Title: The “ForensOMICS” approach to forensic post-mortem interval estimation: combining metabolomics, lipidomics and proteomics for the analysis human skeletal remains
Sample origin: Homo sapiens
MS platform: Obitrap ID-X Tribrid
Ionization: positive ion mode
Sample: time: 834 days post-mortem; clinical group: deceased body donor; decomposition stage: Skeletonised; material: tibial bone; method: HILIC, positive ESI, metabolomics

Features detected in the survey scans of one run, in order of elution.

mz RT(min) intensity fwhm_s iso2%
186.1342 11.04 1.5e5 5 -
356.2397 11.04 1.2e5 5 -
629.8525 11.04 5.2e4 5 -
218.2219 11.05 6.1e4 5 -
130.1585 11.07 3.2e5 17 -
220.1496 11.07 7.3e4 6 -
273.2024 11.10 1.1e5 5 -
342.2239 11.16 7.4e4 5 -
125.9857 11.18 3.0e5 9 -
413.2610 11.20 8.0e4 6 -
365.1047 11.21 1.9e5 5 -
433.0915 11.21 1.3e5 5 -
401.2610 11.21 8.0e4 10 -
427.0746 11.21 7.2e4 5 -
330.2236 11.25 1.3e5 7 -
398.2502 11.25 5.2e4 6 -
527.3283 11.26 5.4e4 5 -
271.1867 11.27 2.0e5 5 -
301.1971 11.29 7.5e4 5 -
130.1585 11.31 2.9e5 3 -
173.4621 11.33 8.3e4 4 -
356.9085 11.33 6.4e4 20 -
125.9858 11.34 3.0e5 14 -
284.2057 11.35 5.9e4 89 -
169.1078 11.35 5.2e4 5 -
316.2081 11.38 6.3e4 5 -
118.0858 11.43 3.1e5 10 -
494.8103 11.44 2.9e5 2 -
471.7943 11.44 1.8e5 2 -
303.8827 11.44 1.4e5 2 -
470.8105 11.44 9.4e4 4 -
130.1585 11.46 3.0e5 13 -
244.1760 11.51 6.7e4 5 -
125.9858 11.53 3.1e5 5 -
471.7943 11.53 2.3e5 2 -
470.8104 11.53 1.2e5 2 -
328.2081 11.55 6.7e4 4 -
303.8826 11.59 2.7e5 3 -
470.8101 11.59 2.0e5 2 -
184.9849 11.59 1.5e5 4 -
453.7838 11.59 1.1e5 2 -
139.9874 11.59 1.1e5 3 -
492.8150 11.59 1.0e5 2 -
489.8050 11.59 1.0e5 2 -
512.8201 11.59 8.7e4 2 -
570.7103 11.59 8.6e4 2 -
469.7986 11.59 7.4e4 2 -
143.9585 11.59 7.2e4 2 -
521.7709 11.59 6.9e4 3 -
306.8915 11.59 6.8e4 3 -
140.9952 11.59 6.1e4 3 -
186.9803 11.59 5.6e4 3 -
587.7372 11.59 5.3e4 2 -
118.0858 11.61 2.5e5 4 -
118.0858 11.64 2.8e5 7 -
328.2080 11.65 6.2e4 4 -
494.8104 11.72 1.1e5 3 -
416.2845 11.74 7.0e4 9 -
460.3107 11.74 5.6e4 8 -
328.2079 11.79 7.5e4 6 -
118.0858 11.81 2.6e5 3 -
245.1712 11.82 9.6e4 4 -
121.9657 11.92 7.7e4 116 -
118.0857 11.96 3.3e5 20 -
130.1585 11.96 3.2e5 100 -
372.2585 11.96 5.6e4 20 -
231.1555 12.08 2.5e5 5 -
220.9337 12.10 1.2e5 55 -
152.9465 12.16 5.6e4 105 -
288.9208 12.17 1.9e5 54 -
350.8915 12.18 6.2e4 45 -
240.1797 12.24 5.2e4 85 -
282.9040 12.37 6.2e4 46 -
121.9657 12.44 8.6e4 63 -
294.8773 12.44 5.3e4 32 -
226.8901 12.45 6.5e4 26 -
164.9199 12.48 1.2e5 28 -
494.8101 12.50 2.8e5 3 -
471.7941 12.50 2.0e5 3 -
303.8826 12.50 8.8e4 2 -
139.9874 12.50 6.2e4 8 -
173.4602 12.51 5.2e4 3 -
284.8688 12.54 5.2e4 10 -
262.8869 12.57 1.5e5 18 -
382.8365 12.57 6.5e4 4 -
381.8734 12.60 1.4e5 9 -
366.9089 12.60 1.2e5 10 -
292.9410 12.60 7.3e4 12 -
386.8288 12.60 6.5e4 14 -
257.9316 12.60 5.5e4 10 -
269.9251 12.60 5.2e4 12 -
248.0208 12.61 7.0e4 5 -
481.9020 12.61 6.1e4 8 -
252.9762 12.62 7.6e4 7 -
367.9704 12.62 5.5e4 6 -
486.8575 12.64 5.9e4 11 -
371.8642 12.67 8.2e4 15 -
142.9380 12.73 1.8e5 22 -
297.8964 12.73 8.4e4 10 -
376.8196 12.73 6.2e4 12 -
